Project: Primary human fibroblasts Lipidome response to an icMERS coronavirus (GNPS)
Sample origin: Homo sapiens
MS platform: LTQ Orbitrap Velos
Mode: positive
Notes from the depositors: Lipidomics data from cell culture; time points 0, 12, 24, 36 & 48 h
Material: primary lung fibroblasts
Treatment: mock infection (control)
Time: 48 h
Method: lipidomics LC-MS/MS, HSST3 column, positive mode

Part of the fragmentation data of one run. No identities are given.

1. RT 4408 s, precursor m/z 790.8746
- 184.1192 : 3
- 353.3046 : 2
- 493.6644 : 2
- 534.7214 : 10
- 535.6735 : 4
- 552.6677 : 2
- 591.3693 : 3
- 592.7834 : 7
- 605.6740 : 32
- 649.6891 : 2
- 730.1348 : 3
- 730.8539 : 4
- 732.6908 : 3
- 744.8732 : 3
- 755.9170 : 2
- 759.1749 : 2
- 772.3108 : 10
- 773.0620 : 49
- 773.9955 : 100

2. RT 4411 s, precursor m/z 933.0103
- 494.0266 : 2
- 523.6896 : 2
- 549.8123 : 2
- 577.6653 : 9
- 586.0824 : 2
- 589.8539 : 2
- 592.1579 : 2
- 594.6692 : 2
- 603.7125 : 5
- 605.7211 : 19
- 607.8524 : 2
- 631.7888 : 8
- 633.0177 : 2
- 633.8269 : 11
- 649.9259 : 2
- 659.8309 : 10
- 661.7880 : 8
- 687.7896 : 6
- 747.5291 : 2
- 830.9591 : 2
- 838.0946 : 2
- 857.0267 : 5
- 858.1450 : 3
- 858.8962 : 2
- 870.2369 : 2
- 872.5298 : 3
- 873.2565 : 4
- 874.9603 : 2
- 880.2482 : 11
- 897.0730 : 8
- 898.1704 : 47
- 901.2563 : 2
- 914.5540 : 9
- 915.2013 : 36
- 916.1438 : 100
- 916.8610 : 8

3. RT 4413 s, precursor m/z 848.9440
- 534.8844 : 9
- 535.8647 : 16
- 590.9670 : 15
- 591.9492 : 37
- 830.3242 : 100
- 831.3739 : 6

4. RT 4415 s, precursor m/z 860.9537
- 535.7854 : 1
- 548.8307 : 2
- 576.7722 : 2
- 580.0214 : 1
- 604.7295 : 1
- 608.4974 : 2
- 651.0178 : 2
- 801.0159 : 3
- 802.8049 : 1
- 825.0143 : 3
- 826.1050 : 2
- 842.9824 : 28
- 844.0271 : 100

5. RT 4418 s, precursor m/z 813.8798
- 184.0781 : 16
- 239.1991 : 3
- 435.6571 : 6
- 463.6768 : 5
- 491.7024 : 5
- 505.7455 : 6
- 516.8354 : 3
- 519.7279 : 8
- 531.6183 : 4
- 533.7529 : 6
- 545.8053 : 3
- 546.8131 : 2
- 547.7971 : 8
- 561.7058 : 6
- 575.8654 : 7
- 589.7990 : 9
- 603.8633 : 7
- 617.7935 : 8
- 631.8049 : 8
- 645.8938 : 7
- 659.9607 : 6
- 669.6730 : 2
- 673.9204 : 10
- 687.9370 : 7
- 702.0035 : 7
- 715.9464 : 7
- 730.0303 : 13
- 740.0178 : 4
- 743.9695 : 9
- 755.9153 : 5
- 757.9867 : 12
- 777.9299 : 4
- 786.1948 : 3
- 787.1339 : 5
- 796.0183 : 100
- 796.8582 : 10

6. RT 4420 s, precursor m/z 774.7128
- 95.0856 : 3
- 97.1010 : 3
- 98.8708 : 1
- 109.1009 : 2
- 111.1172 : 4
- 123.1166 : 3
- 165.1644 : 2
- 182.8162 : 1
- 184.0732 : 100
- 335.1402 : 1
- 435.4763 : 1
- 492.5502 : 6
- 508.5428 : 4
- 520.5775 : 3
- 522.6152 : 2
- 536.5690 : 4
- 660.2723 : 2
- 661.3494 : 1
- 730.8069 : 3
- 756.8245 : 2
- 774.7173 : 5

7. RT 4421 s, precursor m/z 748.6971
- 95.0855 : 2
- 98.1262 : 1
- 107.0870 : 1
- 125.9400 : 1
- 181.2282 : 2
- 184.0733 : 100
- 185.0773 : 4
- 186.0759 : 3
- 243.7733 : 1
- 300.3250 : 3
- 337.7121 : 2
- 338.3769 : 2
- 385.2734 : 6
- 520.5746 : 2
- 566.2657 : 2
- 740.0963 : 2

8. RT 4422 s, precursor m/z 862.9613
- 95.0857 : 15
- 100.9593 : 11
- 124.1121 : 17
- 171.1131 : 29
- 184.0733 : 66
- 188.9005 : 12
- 195.9332 : 12
- 282.3177 : 17
- 296.3316 : 18
- 311.2927 : 52
- 352.3901 : 20
- 367.3996 : 12
- 395.9080 : 14
- 413.3043 : 12
- 438.3434 : 16
- 465.7692 : 13
- 494.7949 : 13
- 532.7806 : 12
- 535.6099 : 28
- 548.6091 : 45
- 549.6152 : 69
- 550.6185 : 31
- 577.6448 : 35
- 578.6531 : 14
- 590.6633 : 25
- 591.6644 : 34
- 605.6761 : 41
- 619.6964 : 17
- 764.7963 : 68
- 765.7959 : 31
- 777.6495 : 16
- 783.7460 : 11
- 833.4854 : 13
- 843.9469 : 100
- 844.8152 : 13
- 844.9536 : 66

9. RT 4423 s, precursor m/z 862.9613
- 534.7227 : 2
- 549.8654 : 4
- 562.8578 : 2
- 563.7034 : 4
- 577.8719 : 3
- 578.7734 : 3
- 589.7720 : 4
- 591.2594 : 2
- 591.9305 : 4
- 592.9224 : 2
- 603.7964 : 2
- 606.2085 : 2
- 606.9107 : 2
- 611.2631 : 2
- 717.7365 : 2
- 747.1578 : 2
- 766.0256 : 3
- 775.0197 : 2
- 789.0117 : 2
- 804.1190 : 2
- 804.9023 : 2
- 827.0792 : 4
- 827.9788 : 3
- 829.9254 : 2
- 831.0737 : 2
- 844.1597 : 15
- 845.1605 : 40
- 846.0919 : 100

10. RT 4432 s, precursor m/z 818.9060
- 534.7838 : 4
- 562.8101 : 7
- 590.7769 : 2
- 758.9066 : 3
- 783.8438 : 2
- 787.1416 : 2
- 801.0046 : 42
- 802.0487 : 100
- 802.6940 : 5

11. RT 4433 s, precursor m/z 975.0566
- 522.6895 : 2
- 577.7732 : 3
- 647.7278 : 4
- 650.3318 : 2
- 650.9582 : 3
- 651.7675 : 2
- 653.5521 : 2
- 673.8901 : 5
- 675.7950 : 6
- 701.8553 : 4
- 705.9817 : 2
- 789.4022 : 2
- 890.0483 : 3
- 899.2302 : 3
- 900.2019 : 3
- 900.9900 : 2
- 912.2615 : 4
- 914.8573 : 7
- 916.0376 : 4
- 917.1548 : 3
- 917.9727 : 2
- 919.2546 : 2
- 922.1747 : 21
- 927.3127 : 6
- 928.3217 : 4
- 929.2102 : 4
- 939.1547 : 4
- 940.2285 : 79
- 941.1854 : 2
- 943.2245 : 6
- 945.1658 : 3
- 945.9092 : 2
- 947.2629 : 3
- 956.2771 : 10
- 957.2417 : 58
- 958.1965 : 100

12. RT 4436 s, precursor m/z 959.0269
- 538.8212 : 2
- 631.7372 : 2
- 866.2018 : 2
- 880.2053 : 1
- 885.3065 : 5
- 897.2095 : 1
- 899.1660 : 2
- 900.0803 : 1
- 906.2451 : 12
- 923.4901 : 8
- 924.2159 : 100
- 925.2053 : 2
- 940.2135 : 3
- 941.2257 : 21
- 942.2290 : 33

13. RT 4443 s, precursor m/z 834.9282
- 184.0706 : 5
- 268.1792 : 6
- 269.1284 : 6
- 282.2591 : 6
- 338.3797 : 4
- 355.1665 : 17
- 356.1822 : 27
- 357.2757 : 11
- 358.2205 : 7
- 429.0144 : 5
- 430.0858 : 5
- 432.1324 : 4
- 503.2315 : 7
- 504.6906 : 5
- 506.3936 : 5
- 535.7059 : 5
- 549.7360 : 7
- 563.6526 : 6
- 576.9907 : 7
- 578.3035 : 7
- 635.6523 : 5
- 668.7314 : 5
- 680.8604 : 22
- 711.8247 : 6
- 737.9863 : 10
- 774.7780 : 16
- 775.6248 : 9
- 776.7412 : 7
- 787.7815 : 4
- 790.8148 : 4
- 791.6912 : 6
- 799.4545 : 7
- 803.2551 : 4
- 816.9783 : 81
- 817.9766 : 100
- 826.6196 : 4

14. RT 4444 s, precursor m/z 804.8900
- 184.0731 : 6
- 244.2633 : 2
- 268.3000 : 2
- 272.2947 : 9
- 282.3154 : 12
- 296.3310 : 28
- 300.3258 : 100
- 324.3624 : 2
- 328.3573 : 6
- 352.3934 : 1
- 356.3881 : 4
- 786.8780 : 9
- 804.8900 : 51

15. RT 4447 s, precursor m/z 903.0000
- 239.1639 : 1
- 251.2847 : 2
- 370.3800 : 2
- 575.6915 : 1
- 601.7516 : 3
- 603.6385 : 20
- 604.8887 : 1
- 605.8300 : 2
- 629.7689 : 1
- 646.8617 : 1
- 650.9650 : 3
- 842.2137 : 2
- 842.9962 : 1
- 844.1193 : 2
- 845.1722 : 3
- 858.2924 : 1
- 867.2675 : 2
- 868.1577 : 3
- 871.1095 : 1
- 884.3245 : 10
- 885.2996 : 38
- 886.1453 : 100

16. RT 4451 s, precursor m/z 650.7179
- 329.2758 : 53
- 330.2447 : 2
- 357.3302 : 13
- 413.4366 : 2
- 436.6568 : 3
- 438.7231 : 4
- 454.6731 : 48
- 478.8250 : 10
- 480.7659 : 3
- 482.8251 : 5
- 492.7032 : 28
- 496.6609 : 100
- 497.5243 : 2
- 519.7327 : 2
- 520.7719 : 11
- 524.5317 : 3
- 538.7520 : 6
- 562.8079 : 27
- 568.8755 : 2
- 570.7042 : 3
- 576.7986 : 8
- 590.2854 : 6
- 591.0270 : 5
- 592.4660 : 12
- 594.2338 : 6
- 594.8529 : 17
- 604.8574 : 3
- 606.9989 : 3
- 618.8377 : 3
- 632.7918 : 69
- 633.8000 : 36
- 634.9419 : 3

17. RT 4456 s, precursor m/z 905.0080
- 97.1007 : 27
- 109.1009 : 19
- 133.0857 : 24
- 171.1129 : 24
- 184.0735 : 100
- 314.9738 : 15
- 327.6981 : 17
- 328.3536 : 19
- 418.2350 : 15
- 431.4020 : 16
- 439.7286 : 13
- 567.6894 : 17
- 589.9777 : 18
- 591.6653 : 15
- 595.6594 : 18
- 605.5441 : 47
- 609.5007 : 15
- 620.7056 : 16
- 631.5510 : 15
- 682.5793 : 17
- 806.8356 : 20
- 812.5690 : 16
- 886.9076 : 23

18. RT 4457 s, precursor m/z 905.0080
- 371.4597 : 1
- 540.8992 : 2
- 548.7981 : 1
- 549.8275 : 1
- 550.6924 : 1
- 576.8319 : 1
- 577.7877 : 4
- 580.7809 : 1
- 591.8943 : 2
- 595.8628 : 2
- 603.6858 : 8
- 604.8636 : 3
- 605.8157 : 13
- 607.7615 : 1
- 631.7104 : 3
- 807.0283 : 1
- 823.8995 : 1
- 828.7842 : 2
- 844.0782 : 1
- 844.9088 : 3
- 845.6855 : 1
- 859.2543 : 2
- 870.0204 : 2
- 873.0238 : 2
- 886.2698 : 10
- 887.3143 : 45
- 888.1582 : 100
- 889.2886 : 1

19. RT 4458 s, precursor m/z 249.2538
- 118.1227 : 37
- 132.1382 : 100
- 161.0957 : 2

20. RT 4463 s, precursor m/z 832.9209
- 281.1188 : 5
- 282.1622 : 4
- 355.1007 : 28
- 356.3843 : 25
- 503.2725 : 4
- 772.9430 : 10
- 787.1095 : 5
- 797.1886 : 3
- 801.0719 : 4
- 815.0685 : 100
- 816.0563 : 89
- 817.1436 : 5

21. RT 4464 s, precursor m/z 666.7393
- 648.0450 : 100
- 649.0193 : 9

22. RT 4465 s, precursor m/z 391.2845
- 71.0835 : 6
- 113.0589 : 23
- 148.9945 : 73
- 166.9857 : 16
- 261.0223 : 18
- 279.1174 : 100
- 306.2278 : 1
- 307.2966 : 2
- 372.4221 : 1
- 373.2899 : 7
- 374.2759 : 1

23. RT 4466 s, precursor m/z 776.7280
- 90.1198 : 3
- 95.0856 : 4
- 96.0612 : 3
- 106.8993 : 3
- 109.1015 : 4
- 114.8595 : 3
- 119.0856 : 4
- 123.1151 : 4
- 133.0858 : 5
- 151.0784 : 3
- 179.9668 : 3
- 184.0732 : 100
- 185.0748 : 5
- 268.3014 : 6
- 272.2945 : 14
- 282.3135 : 6
- 296.3293 : 8
- 300.3260 : 21
- 385.2741 : 23
- 450.4813 : 3
- 492.5472 : 8
- 520.5793 : 12
- 635.2823 : 3
- 648.6055 : 3
- 651.8602 : 3
- 758.8452 : 5

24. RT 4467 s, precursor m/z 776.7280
- 184.1279 : 7
- 243.2562 : 2
- 294.3562 : 3
- 369.4035 : 29
- 385.4070 : 10
- 387.2996 : 3
- 390.3743 : 5
- 392.4514 : 26
- 492.7556 : 10
- 520.7640 : 10
- 525.5994 : 3
- 539.4238 : 4
- 591.6516 : 9
- 604.8774 : 3
- 635.7615 : 2
- 672.7719 : 3
- 689.2605 : 4
- 690.8429 : 2
- 700.8108 : 3
- 703.2948 : 3
- 714.8312 : 3
- 715.7976 : 2
- 716.8771 : 11
- 717.7235 : 3
- 718.6771 : 6
- 720.9740 : 2
- 722.9779 : 2
- 731.0148 : 7
- 733.9978 : 3
- 740.9207 : 4
- 741.8597 : 5
- 745.0129 : 2
- 748.8638 : 2
- 758.8307 : 65
- 759.9689 : 100
- 761.0082 : 3

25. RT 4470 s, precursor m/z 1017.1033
- 205.1467 : 6
- 447.4334 : 7
- 591.7463 : 7
- 603.6613 : 14
- 605.8304 : 18
- 607.8372 : 6
- 646.9070 : 5
- 661.8281 : 21
- 688.9785 : 9
- 715.8356 : 6
- 716.8234 : 7
- 717.8735 : 35
- 724.8196 : 5
- 743.9139 : 11
- 752.6698 : 5
- 776.6802 : 7
- 855.3020 : 9
- 874.2246 : 6
- 894.3918 : 9
- 897.0580 : 5
- 905.1665 : 6
- 913.3732 : 5
- 917.0920 : 7
- 929.7303 : 6
- 941.3760 : 10
- 943.0909 : 8
- 944.2350 : 7
- 957.7841 : 8
- 964.2772 : 22
- 971.3840 : 11
- 979.2262 : 7
- 982.3966 : 24
- 987.4478 : 12
- 999.3524 : 100
- 1000.2797 : 100
- 1001.2186 : 8

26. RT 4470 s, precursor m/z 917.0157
- 95.0856 : 9
- 97.1014 : 10
- 109.1012 : 10
- 123.1171 : 12
- 125.1325 : 7
- 137.1329 : 8
- 184.0731 : 8
- 189.0882 : 5
- 325.8227 : 4
- 407.3286 : 4
- 435.4295 : 4
- 540.2475 : 5
- 693.2666 : 4
- 866.8619 : 5
- 898.9881 : 8
- 917.0115 : 100

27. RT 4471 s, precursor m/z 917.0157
- 211.1881 : 2
- 380.3774 : 1
- 535.5474 : 1
- 578.8260 : 2
- 591.0812 : 3
- 593.8884 : 1
- 594.8749 : 2
- 614.9035 : 1
- 629.8351 : 1
- 630.7341 : 1
- 631.8490 : 4
- 643.8024 : 1
- 735.0238 : 1
- 786.9121 : 2
- 800.9169 : 1
- 805.9070 : 1
- 824.3118 : 1
- 839.1096 : 1
- 842.9513 : 1
- 847.3564 : 1
- 856.9930 : 7
- 857.8756 : 2
- 859.0353 : 2
- 863.7817 : 2
- 871.2043 : 3
- 873.0986 : 2
- 881.1501 : 5
- 882.0865 : 10
- 883.1957 : 3
- 885.2262 : 2
- 886.2697 : 2
- 887.2031 : 2
- 898.3434 : 5
- 899.1578 : 45
- 900.2035 : 100
- 901.4991 : 2

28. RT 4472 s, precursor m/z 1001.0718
- 106.8993 : 26
- 123.1191 : 25
- 184.0732 : 100
- 315.6815 : 24
- 316.6704 : 22
- 415.9413 : 24
- 422.8869 : 27
- 438.3717 : 29
- 671.2735 : 25
- 715.8987 : 28
- 746.8743 : 23
- 883.9330 : 26

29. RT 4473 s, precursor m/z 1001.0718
- 221.0206 : 2
- 279.3042 : 2
- 396.8508 : 2
- 460.6908 : 2
- 538.7401 : 5
- 576.5057 : 2
- 645.7655 : 2
- 646.7646 : 2
- 699.8433 : 2
- 743.9087 : 2
- 745.0869 : 2
- 780.9502 : 2
- 816.3076 : 2
- 843.2635 : 2
- 888.1642 : 2
- 889.4238 : 2
- 908.0778 : 2
- 913.1194 : 2
- 925.1586 : 3
- 927.2720 : 11
- 928.1876 : 2
- 940.0820 : 2
- 941.0131 : 8
- 941.9791 : 3
- 943.2137 : 5
- 948.2632 : 8
- 955.4486 : 3
- 965.0464 : 6
- 966.2886 : 100
- 966.9393 : 2
- 969.4232 : 5
- 971.3217 : 4
- 981.9181 : 4
- 983.1947 : 79
- 984.3688 : 33
- 985.3898 : 2

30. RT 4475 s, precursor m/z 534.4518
- 296.2945 : 18
- 347.3966 : 3
- 387.3558 : 3
- 408.4554 : 3
- 429.4637 : 3
- 439.3242 : 3
- 446.3120 : 5
- 458.5251 : 3
- 461.4740 : 5
- 462.3595 : 3
- 474.5326 : 8
- 475.4993 : 5
- 476.5194 : 11
- 490.5298 : 4
- 498.7445 : 11
- 499.5788 : 9
- 511.0635 : 3
- 515.7717 : 11
- 516.5623 : 100
- 517.4401 : 35
- 520.2721 : 3
- 525.1176 : 3
